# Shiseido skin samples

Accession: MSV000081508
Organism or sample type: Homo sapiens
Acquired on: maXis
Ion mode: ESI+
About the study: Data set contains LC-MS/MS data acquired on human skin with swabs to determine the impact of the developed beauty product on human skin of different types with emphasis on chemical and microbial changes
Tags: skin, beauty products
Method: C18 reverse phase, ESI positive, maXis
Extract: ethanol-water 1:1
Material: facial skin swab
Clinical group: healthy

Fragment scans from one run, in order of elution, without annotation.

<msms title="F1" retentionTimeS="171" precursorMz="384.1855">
<mass>384.1868 382.1792 381.6852 368.8890 349.1858 305.1809 305.1527 262.2039 193.0554 189.0426 173.0790 153.0571 133.0880 123.0383</mass>
<h>1000 62 107 20 23 27 22 20 25 24 39 22 27 21</h>
</msms>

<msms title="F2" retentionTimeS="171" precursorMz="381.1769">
<mass>381.1792 365.6710 365.1734 305.1524 303.1429 261.1297 251.0800 233.1164 233.0801 217.1064 207.0547 173.0784 153.0589 89.0597</mass>
<h>1000 66 43 50 44 115 49 62 52 56 43 103 44 55</h>
</msms>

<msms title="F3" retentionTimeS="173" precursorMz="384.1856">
<mass>384.1847 382.1821 381.6738 371.2229 347.1955 305.1555 304.1508 261.1282 259.1185 237.1388 173.0783 153.0561 133.0882 81.0300</mass>
<h>1000 144 87 49 45 101 66 46 52 76 59 62 59 48</h>
</msms>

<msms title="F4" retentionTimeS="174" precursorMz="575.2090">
<mass>575.2123 572.3193 569.2740 557.0640 510.2217 491.1765 415.1334 372.1315 351.0482 350.0149 341.7274 167.0688 165.0501 157.0836</mass>
<h>1000 109 118 82 83 100 81 88 86 91 83 100 91 113</h>
</msms>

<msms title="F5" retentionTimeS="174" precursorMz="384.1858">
<mass>384.1865 382.6856 382.1815 350.1789 348.1825 347.1700 327.2036 305.1648 261.1311 239.1489 195.1226 151.0957 133.0866 89.0599</mass>
<h>1000 92 248 68 65 107 61 75 101 109 245 149 177 134</h>
</msms>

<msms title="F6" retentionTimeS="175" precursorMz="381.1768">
<mass>381.1774 365.6783 365.1606 349.1903 306.1631 305.1604 277.0911 251.0806 239.1610 217.1058 197.0797 173.0762 153.0546 151.1005</mass>
<h>1000 71 38 42 39 46 45 39 52 109 54 37 72 39</h>
</msms>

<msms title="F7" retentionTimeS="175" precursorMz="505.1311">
<mass>505.1305 503.2610 503.1328 454.2596 453.2520 411.2163 371.0943 347.2071 338.1407 249.1124 230.0772 191.0750 147.0481 145.0653</mass>
<h>1000 75 84 82 159 73 66 61 63 72 74 98 119 83</h>
</msms>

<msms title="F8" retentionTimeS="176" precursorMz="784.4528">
<mass>784.4576 735.3953 567.3009 524.2841 523.2740 479.2550 452.1271 435.2299 329.1590 285.1275 241.1060 239.1532 197.0792 153.0528</mass>
<h>1000 222 440 457 553 401 141 474 164 209 173 172 140 359</h>
</msms>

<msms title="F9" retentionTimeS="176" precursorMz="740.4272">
<mass>740.4316 692.3759 691.3899 524.2778 523.2725 479.2508 435.2184 392.2109 391.2033 329.1629 285.1292 259.0889 257.1417 232.1207</mass>
<h>853 430 397 365 970 1000 797 306 862 348 271 278 304 250</h>
</msms>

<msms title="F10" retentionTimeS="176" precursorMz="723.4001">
<mass>693.9604 691.3708 568.3054 524.2810 523.2714 482.1789 479.2477 435.2364 391.1963 329.1543 303.1407 267.1505 241.1060 215.0364</mass>
<h>261 409 298 459 885 280 1000 661 928 344 272 261 531 349</h>
</msms>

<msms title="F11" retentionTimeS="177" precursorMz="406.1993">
<mass>406.2003 404.1857 403.7026 391.1958 303.1568 283.1806 261.1302 239.1450 195.1195 177.1087 173.0777 153.0554 151.0980 133.0845</mass>
<h>1000 77 62 102 51 71 85 56 86 54 57 81 59 89</h>
</msms>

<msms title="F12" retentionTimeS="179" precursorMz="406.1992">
<mass>406.2014 404.6918 403.6913 306.1578 285.1363 283.1785 262.1396 239.1469 217.1037 195.1195 177.1141 175.0937 153.0526 89.0605</mass>
<h>1000 88 212 81 88 148 107 111 79 85 98 86 128 110</h>
</msms>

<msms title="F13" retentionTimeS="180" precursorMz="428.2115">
<mass>428.2116 426.7019 425.7064 425.2108 393.2111 349.1853 347.1753 329.1560 261.1315 241.1092 217.1043 216.1284 176.0965 153.0555</mass>
<h>1000 45 60 45 50 56 36 46 52 34 110 39 51 43</h>
</msms>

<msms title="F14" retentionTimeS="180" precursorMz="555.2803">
<mass>555.2844 553.2748 537.2773 391.1912 344.1148 343.1010 259.1144 246.9341 199.0583 193.0819 182.0551 181.0891 181.0489 177.0933</mass>
<h>969 125 80 68 81 344 78 61 135 67 62 66 1000 113</h>
</msms>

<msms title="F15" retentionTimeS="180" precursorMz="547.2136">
<mass>547.2200 545.2215 494.0273 415.1420 323.1482 301.1113 281.0405 279.1198 275.0474 272.0685 233.0717 196.0025 189.0468 147.0465</mass>
<h>1000 111 85 111 101 191 110 85 88 90 99 117 78 187</h>
</msms>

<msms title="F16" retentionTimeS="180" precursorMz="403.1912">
<mass>403.1912 369.1612 367.0973 334.1429 306.0847 304.1295 261.1318 205.0376 185.0793 173.0798 151.1026 151.0377 125.0645 89.0585</mass>
<h>1000 338 302 328 390 295 403 357 302 403 305 516 393 802</h>
</msms>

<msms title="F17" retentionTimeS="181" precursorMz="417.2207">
<mass>370.8602 350.1866 349.1779 348.1806 306.1585 305.1609 295.1488 283.1849 261.1328 217.1006 173.1004 173.0758 134.0904 89.0592</mass>
<h>247 277 631 272 311 1000 279 277 952 893 538 490 270 707</h>
</msms>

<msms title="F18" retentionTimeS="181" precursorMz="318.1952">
<mass>265.1690 252.0819 240.0816 221.1377 198.0600 181.0482 178.1173 177.1136 164.1002 155.0992 135.0967 133.0859 102.0667 89.0594</mass>
<h>136 92 137 105 89 202 187 648 116 89 161 1000 147 592</h>
</msms>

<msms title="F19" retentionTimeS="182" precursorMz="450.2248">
<mass>450.2276 448.2186 447.7160 435.2306 393.2108 392.2081 349.1791 321.1339 305.1585 277.1002 268.0800 262.1325 261.1303 217.1088</mass>
<h>1000 63 152 58 41 51 68 34 45 36 41 77 71 110</h>
</msms>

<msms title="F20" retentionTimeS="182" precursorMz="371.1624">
<mass>369.2521 365.1494 349.1858 348.6606 348.1611 338.1811 331.2199 251.0764 241.1217 233.0746 209.1530 167.0668 137.1056 133.1010</mass>
<h>132 115 106 532 1000 117 152 137 113 257 291 101 109 341</h>
</msms>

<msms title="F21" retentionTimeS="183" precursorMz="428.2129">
<mass>428.2122 425.7054 393.2095 391.1976 353.1111 285.1308 283.1774 239.1534 195.1259 177.1116 173.0743 153.0605 129.0539 125.0246</mass>
<h>1000 141 49 63 51 73 65 87 68 99 56 66 61 51</h>
</msms>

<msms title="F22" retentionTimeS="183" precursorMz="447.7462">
<mass>435.2224 423.2181 371.2283 349.1783 347.1708 305.1568 277.0909 251.0754 241.1089 239.1518 226.0949 217.1032 200.0633 153.0481</mass>
<h>326 454 459 692 482 1000 388 484 551 578 301 854 336 580</h>
</msms>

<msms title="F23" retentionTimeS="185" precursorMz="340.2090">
<mass>338.1075 327.2017 284.1774 283.1735 221.1412 199.1234 178.1178 177.1131 175.0988 155.0986 134.0900 133.0865 90.0621 89.0591</mass>
<h>54 137 112 162 92 69 50 737 72 66 98 1000 67 693</h>
</msms>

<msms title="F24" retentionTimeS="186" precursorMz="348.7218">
<mass>328.0984 319.0946 310.0877 283.1752 239.1528 233.0758 200.1277 177.1115 155.0985 144.0754 134.0914 133.0854 102.0696 89.0595</mass>
<h>188 165 148 210 110 111 123 624 128 128 120 1000 116 785</h>
</msms>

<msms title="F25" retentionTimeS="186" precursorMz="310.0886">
<mass>310.0868 308.1598 290.0888 277.0560 275.0605 263.9948 227.0724 223.9225 214.0117 208.0850 174.0258 133.0818 117.0669 97.0279</mass>
<h>1000 191 177 211 191 168 184 178 256 186 241 196 220 186</h>
</msms>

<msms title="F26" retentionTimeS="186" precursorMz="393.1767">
<mass>391.2299 371.1764 370.6718 370.1719 359.6821 359.1852 347.1788 251.0826 234.0735 233.0684 211.0940 207.0521 167.0826 108.0525</mass>
<h>121 461 247 1000 286 154 119 187 171 302 186 166 367 145</h>
</msms>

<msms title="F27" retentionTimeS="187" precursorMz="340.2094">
<mass>327.2052 312.3813 303.9973 288.8987 221.1518 176.1474 173.0589 157.0836 155.1015 151.0383 133.0859 100.0456 90.0662 89.0591</mass>
<h>137 192 179 124 224 140 144 132 207 149 293 170 154 1000</h>
</msms>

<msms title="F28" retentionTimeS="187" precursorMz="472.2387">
<mass>472.2396 470.2283 469.2234 391.1908 349.1811 347.1703 326.6705 305.1588 277.0891 217.1031 195.1218 177.1114 133.0977 119.0887</mass>
<h>1000 90 68 65 79 94 50 110 53 61 72 54 45 43</h>
</msms>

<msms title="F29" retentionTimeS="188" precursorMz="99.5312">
<mass>97.0053 88.0235 82.0150</mass>
<h>653 1000 531</h>
</msms>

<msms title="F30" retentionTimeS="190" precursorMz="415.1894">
<mass>413.2138 393.1066 392.6910 392.1879 384.2049 381.7004 361.1474 348.6668 277.0927 251.0796 233.0671 207.0524 157.0172 109.1037</mass>
<h>112 94 255 1000 130 224 90 98 380 175 135 167 93 99</h>
</msms>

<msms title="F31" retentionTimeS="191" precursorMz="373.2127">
<mass>371.1987 358.8724 358.1730 355.0938 299.1027 292.0797 266.0655 254.1392 203.0691 175.0919 137.0571 134.0927 133.0815 89.0560</mass>
<h>458 215 253 256 233 235 281 248 230 375 1000 504 461 620</h>
</msms>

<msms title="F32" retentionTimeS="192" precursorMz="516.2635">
<mass>513.7673 508.0077 507.5006 496.9534 438.1234 434.1228 406.2313 384.2405 329.1554 321.0788 303.1469 235.0650 173.0805 133.0999</mass>
<h>1000 303 373 343 315 358 421 361 312 297 288 249 285 285</h>
</msms>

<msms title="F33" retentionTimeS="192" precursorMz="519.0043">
<mass>517.1298 516.7728 508.1884 507.5021 498.4875 488.4820 473.5417 452.1865 403.2127 388.1308 350.1711 176.9964 167.0686 145.0139</mass>
<h>267 656 257 1000 767 304 342 270 450 265 272 250 297 277</h>
</msms>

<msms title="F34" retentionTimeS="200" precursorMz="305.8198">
<mass>305.8174 304.1933 284.1341 277.1032 251.0794 233.0644 218.0951 202.1021 190.0934 189.0359 181.0408 171.0091 165.0891 78.0516</mass>
<h>1000 131 125 149 297 119 125 125 109 149 105 170 127 130</h>
</msms>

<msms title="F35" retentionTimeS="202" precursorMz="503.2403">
<mass>481.2464 480.7400 480.2405 472.2657 469.7523 469.2482 458.2231 370.1686 277.0971 251.0790 234.0721 233.0682 218.0999 207.0517</mass>
<h>183 511 1000 123 243 684 126 98 311 308 95 133 94 123</h>
</msms>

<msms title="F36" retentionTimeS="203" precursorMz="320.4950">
<mass>284.1385 277.0930 262.1255 259.0804 251.0786 245.0829 233.0751 218.0954 207.0522 204.7670 199.1003 196.0947 174.0753 89.0608</mass>
<h>270 703 362 402 706 270 607 1000 304 313 310 319 397 692</h>
</msms>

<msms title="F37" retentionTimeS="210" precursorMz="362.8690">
<mass>321.1193 277.0927 262.1257 240.1131 233.0678 207.0523 205.0923 196.0870 189.0465 177.1116 174.0716 137.0607 133.0864 89.0604</mass>
<h>170 321 228 346 280 320 285 323 219 314 259 212 1000 852</h>
</msms>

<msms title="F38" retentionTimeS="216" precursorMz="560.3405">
<mass>498.9892 365.4146 334.3273 283.1720 221.1394 218.1033 190.1225 177.1135 165.0594 155.0990 133.0867 117.0917 89.0591 87.0529</mass>
<h>214 181 181 203 365 229 179 229 198 252 1000 307 747 198</h>
</msms>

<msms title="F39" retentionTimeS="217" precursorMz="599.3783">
<mass>599.3828 593.8436 593.3459 591.8795 590.8757 295.6859 283.1768 221.1363 199.0919 177.1122 166.0921 146.0911 133.0865 89.0607</mass>
<h>254 343 302 153 284 108 111 111 107 476 109 111 1000 536</h>
</msms>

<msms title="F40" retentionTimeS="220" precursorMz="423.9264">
<mass>327.2016 283.1738 239.1487 221.1385 199.1237 177.1122 175.0962 166.0892 155.0998 134.0910 133.0863 124.0816 102.0667 89.0595</mass>
<h>94 245 67 185 126 753 91 88 136 77 1000 74 109 498</h>
</msms>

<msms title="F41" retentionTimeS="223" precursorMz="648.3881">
<mass>645.1852 397.2472 327.1963 309.1816 283.1746 265.1626 263.1416 221.1409 191.0723 177.1144 133.1599 133.0858 131.0736 89.0575</mass>
<h>108 104 143 137 131 273 99 213 98 306 98 1000 106 262</h>
</msms>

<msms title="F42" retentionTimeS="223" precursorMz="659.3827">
<mass>657.4008 611.3366 571.1525 485.1587 451.7996 399.1428 349.1762 221.1411 177.1153 175.0799 133.0846 113.0562 92.0581 89.0599</mass>
<h>219 207 210 212 208 222 210 540 1000 279 795 214 254 345</h>
</msms>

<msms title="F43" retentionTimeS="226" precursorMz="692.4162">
<mass>690.2429 689.3730 648.2055 635.3881 525.2971 221.1401 209.0875 199.1284 195.1226 177.1129 165.0953 133.0847 117.0891 89.0555</mass>
<h>226 325 234 234 352 228 232 341 237 377 206 1000 327 457</h>
</msms>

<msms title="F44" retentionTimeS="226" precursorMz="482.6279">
<mass>327.2012 283.1805 265.1634 243.1543 239.1512 221.1398 199.1261 177.1138 155.0987 146.0953 133.0857 124.0802 102.0676 89.0600</mass>
<h>67 79 88 92 76 139 131 449 70 73 1000 111 62 507</h>
</msms>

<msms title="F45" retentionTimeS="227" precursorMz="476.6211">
<mass>424.4698 417.1268 348.0893 283.1843 221.1383 199.1268 177.1119 146.0928 134.0906 133.0876 131.0509 111.0740 93.0702 89.0590</mass>
<h>141 143 194 210 342 520 949 144 363 975 132 130 148 1000</h>
</msms>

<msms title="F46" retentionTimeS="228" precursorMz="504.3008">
<mass>283.1765 265.1645 221.1396 199.1263 188.1038 177.1139 174.0688 166.0878 134.0872 133.0862 117.0937 115.0759 102.0702 89.0612</mass>
<h>137 55 157 60 97 540 65 99 58 1000 65 51 71 429</h>
</msms>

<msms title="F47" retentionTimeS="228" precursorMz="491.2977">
<mass>491.2932 459.3344 445.2718 420.1525 337.8394 335.1850 263.1506 239.0734 177.1205 164.1056 133.0855 132.0631 131.0676 89.0587</mass>
<h>319 285 285 316 288 384 268 305 336 331 619 291 356 1000</h>
</msms>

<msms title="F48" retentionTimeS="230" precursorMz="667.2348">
<mass>667.2396 651.4133 607.0938 602.1521 587.3215 572.4993 517.1640 485.1664 423.1013 362.2058 339.1186 184.0698 151.0381 141.0913</mass>
<h>1000 276 273 431 293 298 260 293 268 359 284 293 268 271</h>
</msms>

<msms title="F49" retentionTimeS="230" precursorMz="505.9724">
<mass>503.2619 498.4945 483.1530 473.1568 454.9414 348.9893 307.0911 240.1532 219.0929 177.1099 177.0255 175.1078 133.0871 89.0588</mass>
<h>258 267 308 222 376 234 234 214 209 465 223 240 917 1000</h>
</msms>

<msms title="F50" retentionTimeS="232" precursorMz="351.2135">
<mass>351.2139 349.1996 333.2203 318.0977 296.8606 263.8907 253.1756 251.1255 224.9814 181.0787 162.0684 157.0827 153.0854 115.0356</mass>
<h>1000 125 28 38 19 21 19 25 33 20 21 24 21 27</h>
</msms>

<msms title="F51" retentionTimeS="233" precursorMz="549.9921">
<mass>548.3218 547.2863 412.1940 283.1712 243.1151 232.1310 222.1353 221.1380 181.0839 177.1118 155.0934 133.0868 117.0912 89.0601</mass>
<h>129 134 97 140 85 95 85 263 132 720 130 1000 237 192</h>
</msms>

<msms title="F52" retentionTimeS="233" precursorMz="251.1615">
<mass>251.1627 249.2865 234.9501 234.9207 233.1839 232.9251 232.8513 229.9972 221.9259 220.0271 216.9404 213.1347 199.0607 124.0799</mass>
<h>1000 10 177 37 27 22 18 30 54 52 50 31 40 34</h>
</msms>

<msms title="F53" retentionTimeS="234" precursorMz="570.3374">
<mass>568.3171 559.1692 551.2941 523.4398 503.3013 457.2775 438.2098 311.1273 283.1703 221.1400 177.1120 133.0873 127.0740 89.0592</mass>
<h>178 137 160 241 150 156 163 149 178 338 1000 643 153 259</h>
</msms>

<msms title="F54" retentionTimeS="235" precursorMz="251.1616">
<mass>251.1617 243.0526 241.1077 234.9514 233.2430 233.1196 214.9152 84.9624</mass>
<h>1000 26 40 164 6 49 34 57</h>
</msms>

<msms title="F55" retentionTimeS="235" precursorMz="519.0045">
<mass>517.3199 517.2402 508.0022 507.5042 507.4527 498.4871 483.4938 481.2680 415.1400 386.4741 386.0836 362.8164 326.1001 133.0804</mass>
<h>874 718 655 563 524 1000 481 500 621 539 515 665 485 660</h>
</msms>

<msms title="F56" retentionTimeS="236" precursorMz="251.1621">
<mass>251.1639 249.1524 234.9496 233.1508 232.9272 224.1018 216.9263 198.9275 195.9357 192.1499 178.1094 170.9343 163.1104</mass>
<h>1000 82 452 91 70 94 30 102 57 67 37 64 88</h>
</msms>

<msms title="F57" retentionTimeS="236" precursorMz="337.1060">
<mass>337.1076 335.2218 317.1718 316.0764 309.0807 299.1298 277.2036 277.1721 271.8730 263.1239 222.0203 211.0935 165.1275 131.0928</mass>
<h>1000 349 85 94 86 107 118 101 158 121 146 95 92 101</h>
</msms>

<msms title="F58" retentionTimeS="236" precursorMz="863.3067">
<mass>863.3068 861.3023 813.7570 777.1920 713.7110 638.2432 637.2291 453.1444 403.0721 362.8484 333.1335 321.1057 205.0460 167.0707</mass>
<h>1000 172 101 113 121 184 213 148 120 111 97 103 137 228</h>
</msms>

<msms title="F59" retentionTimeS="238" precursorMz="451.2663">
<mass>451.2679 449.2516 433.1286 387.8621 350.1958 349.1779 335.1743 308.2052 251.1281 197.0589 196.0865 152.0795 151.0731 89.0636</mass>
<h>951 1000 215 268 200 244 284 240 257 240 177 211 189 189</h>
</msms>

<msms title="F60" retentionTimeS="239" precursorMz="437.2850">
<mass>437.2855 435.2718 435.2398 430.1385 417.1792 360.8674 322.0601 281.1406 247.1249 223.0354 177.1077 166.9879 137.0612 133.0916</mass>
<h>1000 296 111 69 48 42 48 43 47 46 41 44 43 60</h>
</msms>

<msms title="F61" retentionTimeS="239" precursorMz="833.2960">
<mass>833.2931 831.2960 808.0252 636.2245 619.3538 609.1677 602.7149 595.1364 489.1665 486.8105 418.1705 368.0962 340.1439 180.0685</mass>
<h>1000 496 210 226 174 203 181 201 269 210 185 178 172 183</h>
</msms>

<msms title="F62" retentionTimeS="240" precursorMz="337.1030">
<mass>337.1063 335.2268 335.1658 329.8769 320.9933 297.0869 279.0623 262.9261 251.0939 247.0843 221.1144 218.0731 123.0566</mass>
<h>1000 173 110 121 110 125 62 35 127 97 123 142 118</h>
</msms>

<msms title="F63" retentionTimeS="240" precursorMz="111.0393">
<mass>102.8486 100.9434 99.0093 97.0263 88.0237 82.9939 81.9316 79.0205</mass>
<h>99 71 599 1000 456 143 71 484</h>
</msms>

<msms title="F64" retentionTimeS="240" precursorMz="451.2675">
<mass>451.2733 449.2549 430.7728 429.8579 407.7173 393.2238 391.2117 350.1927 335.1790 325.1536 309.1414 293.1109 251.0792 165.0550</mass>
<h>1000 250 138 135 134 185 274 132 238 138 144 138 132 127</h>
</msms>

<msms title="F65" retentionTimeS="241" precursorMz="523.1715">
<mass>521.2720 507.9879 494.2402 490.9677 475.1538 451.4872 451.1586 339.9807 266.9951 253.1697 187.0708 151.0767 131.0726 99.0459</mass>
<h>1000 468 424 424 563 416 455 424 428 515 472 710 437 559</h>
</msms>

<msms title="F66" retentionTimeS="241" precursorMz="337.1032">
<mass>337.1055 335.2504 335.2195 335.1862 319.1826 317.0748 293.9099 282.0598 280.1519 280.0951 266.1025 245.1452 209.0794 195.0606</mass>
<h>1000 153 487 270 157 242 151 194 187 176 160 142 139 158</h>
</msms>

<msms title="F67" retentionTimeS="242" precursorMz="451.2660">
<mass>451.2660 449.2527 448.3107 414.1655 393.2352 377.1903 348.8569 336.1851 335.1908 331.8839 292.9875 241.1095 217.1294 151.1206</mass>
<h>1000 285 79 73 81 84 80 66 255 65 80 71 91 87</h>
</msms>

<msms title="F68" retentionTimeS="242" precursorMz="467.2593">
<mass>467.2583 465.2574 465.2334 465.1928 456.2225 415.3072 338.9043 299.3340 294.1631 265.1518 251.1403 251.1234 251.0654 95.0860</mass>
<h>1000 247 236 203 188 134 136 143 134 172 172 137 151 134</h>
</msms>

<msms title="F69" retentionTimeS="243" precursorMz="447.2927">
<mass>447.2924 428.2218 416.9175 411.2701 393.9478 377.0359 351.3678 309.1182 307.1174 291.1946 291.1642 289.1528 192.1274 97.0676</mass>
<h>1000 26 29 29 32 24 25 32 24 27 30 25 32 26</h>
</msms>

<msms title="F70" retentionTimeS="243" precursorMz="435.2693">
<mass>435.2701 433.2621 418.6552 409.1132 393.2299 375.2155 333.1617 292.1205 283.1751 281.1758 204.7717 175.0798 161.0591 89.0557</mass>
<h>1000 130 53 67 53 55 62 70 70 46 78 126 65 77</h>
</msms>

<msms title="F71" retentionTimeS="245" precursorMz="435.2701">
<mass>435.2691 433.2513 399.2070 374.6611 372.1339 359.1822 339.0103 335.1804 326.8109 316.1457 263.1063 213.8858 165.0616 133.0886</mass>
<h>1000 108 42 40 42 51 48 45 44 41 43 54 44 43</h>
</msms>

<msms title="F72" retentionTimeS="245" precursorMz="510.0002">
<mass>510.0038 508.2927 507.7796 507.4894 507.2880 498.9926 498.5021 494.8559 247.1562 239.1445 218.1017 203.0893 133.0863 103.0773</mass>
<h>839 524 617 548 778 520 544 452 436 460 436 427 1000 613</h>
</msms>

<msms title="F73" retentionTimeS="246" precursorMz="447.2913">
<mass>447.2952 396.8504 371.0015 364.0952 349.1978 333.1650 286.0688 265.0768 263.0933 247.0498 244.1212 204.7724 196.0986 103.0715</mass>
<h>1000 80 87 91 94 81 61 81 67 78 76 98 65 60</h>
</msms>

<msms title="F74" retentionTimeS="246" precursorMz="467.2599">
<mass>467.2640 374.8098 359.8640 350.1093 285.0696 283.1906 251.1589 251.1203 245.9943 241.1589 219.1505 191.1331 103.0744 87.0430</mass>
<h>1000 317 261 275 300 275 275 514 297 270 303 261 289 261</h>
</msms>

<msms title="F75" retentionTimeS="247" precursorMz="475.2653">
<mass>473.2395 465.5619 462.7405 427.1581 413.0199 359.2221 356.1310 353.1093 344.1775 322.8274 277.1158 277.0756 180.0764 139.0750</mass>
<h>987 740 880 587 567 640 1000 593 647 640 620 613 560 780</h>
</msms>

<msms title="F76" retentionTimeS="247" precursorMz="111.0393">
<mass>100.0290 99.0139 98.9407 97.0294 91.0287 90.9498 90.8764 88.0255 87.0046 79.0170 78.0015</mass>
<h>231 283 187 344 220 498 78 1000 454 604 176</h>
</msms>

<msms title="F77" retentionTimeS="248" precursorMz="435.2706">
<mass>435.2727 433.2598 433.2151 406.1488 377.1996 375.2186 374.1862 322.8860 310.7845 261.0927 233.1352 181.0872 167.0704 144.0747</mass>
<h>1000 91 81 58 51 52 56 58 71 50 66 58 48 59</h>
</msms>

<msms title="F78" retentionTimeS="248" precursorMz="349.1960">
<mass>349.1980 331.0446 329.8874 328.8740 324.2294 319.1805 313.9439 308.8907 305.1301 300.8734 235.0940 227.8978 190.0905 156.1039</mass>
<h>1000 176 211 213 174 224 211 282 180 205 218 205 193 211</h>
</msms>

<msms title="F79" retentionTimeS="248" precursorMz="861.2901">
<mass>861.2885 723.6159 723.1971 659.2110 616.0400 575.3118 570.0162 468.1333 372.0612 339.1223 313.0870 247.9337 232.0741 175.0374</mass>
<h>1000 198 203 290 224 211 285 240 216 207 268 190 214 728</h>
</msms>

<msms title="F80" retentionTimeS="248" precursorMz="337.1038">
<mass>335.2229 326.1814 312.1451 279.1567 274.8923 254.8753 215.8863 207.0241 181.0769 177.8303 175.8569 169.0485</mass>
<h>1000 129 147 162 147 183 166 42 170 39 120 149</h>
</msms>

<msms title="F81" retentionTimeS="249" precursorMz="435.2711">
<mass>435.2701 433.2359 417.2542 400.1915 398.8635 375.2112 342.0032 322.8528 300.8918 280.1176 217.1204 205.0779 184.1407 133.0888</mass>
<h>1000 124 85 61 68 71 57 74 59 62 66 60 83 85</h>
</msms>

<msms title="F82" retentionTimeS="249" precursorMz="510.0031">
<mass>508.0033 507.4878 480.4907 463.2462 449.5021 430.1227 395.4843 321.9261 285.1023 206.1309 165.0808 147.1029 104.0816 89.0598</mass>
<h>885 1000 368 423 561 360 727 573 364 443 395 672 407 360</h>
</msms>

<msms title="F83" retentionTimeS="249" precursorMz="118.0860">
<mass>118.0854</mass>
<h>1000</h>
</msms>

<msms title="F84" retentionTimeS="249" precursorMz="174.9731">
<mass>174.9760 158.9668 156.9720 156.9442</mass>
<h>1000 40 390 219</h>
</msms>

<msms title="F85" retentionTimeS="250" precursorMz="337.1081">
<mass>337.1067 335.2244 335.1924 331.1776 330.8799 328.1418 296.1767 274.0544 273.0534 268.1099 267.0883 265.0662 258.8987 221.1327</mass>
<h>1000 649 153 132 168 149 98 151 78 102 127 111 97 112</h>
</msms>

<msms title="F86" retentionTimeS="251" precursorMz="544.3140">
<mass>544.3169 531.5616 395.2111 345.3788 340.0744 325.9273 320.9209 276.0635 215.1236 209.1364 206.1527 167.0702 160.1063 90.0647</mass>
<h>1000 227 291 308 254 235 235 279 247 450 264 252 242 262</h>
</msms>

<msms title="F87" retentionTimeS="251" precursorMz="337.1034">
<mass>337.1070 335.2047 332.6576 320.8979 310.9205 307.1373 301.8962 285.1861 277.1357 263.1625 233.9037 217.1146 210.1433 192.1443</mass>
<h>1000 93 80 101 135 110 101 134 99 108 132 96 92 135</h>
</msms>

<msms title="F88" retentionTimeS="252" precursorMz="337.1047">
<mass>337.1037 335.2163 335.1834 324.0079 319.2803 319.2081 317.2290 268.1071 265.9117 233.1095 219.0114 188.9747 141.0148 84.9604</mass>
<h>1000 444 226 137 99 96 122 121 127 203 115 113 111 151</h>
</msms>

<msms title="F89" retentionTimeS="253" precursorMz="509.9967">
<mass>508.0052 507.6149 507.4941 498.4879 493.3110 461.2488 400.0127 396.7996 349.1520 331.6529 279.1188 240.0781 124.0825 89.0615</mass>
<h>245 214 1000 453 300 210 229 245 267 300 235 247 302 245</h>
</msms>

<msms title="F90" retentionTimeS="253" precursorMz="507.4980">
<mass>507.5007 505.3046 498.9964 453.2504 436.9547 403.2051 395.4823 376.1111 350.8591 320.1961 277.1998 243.0673 151.0788 96.0910</mass>
<h>571 1000 452 268 309 265 252 330 304 283 306 418 252 265</h>
</msms>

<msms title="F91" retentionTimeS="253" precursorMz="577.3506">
<mass>577.3529 575.4064 575.3134 575.1845 574.8553 305.1918 191.1230 177.1149 169.1179 167.0710 147.0996 144.0740 103.0884 103.0739</mass>
<h>571 334 538 322 340 340 319 316 359 340 1000 450 328 340</h>
</msms>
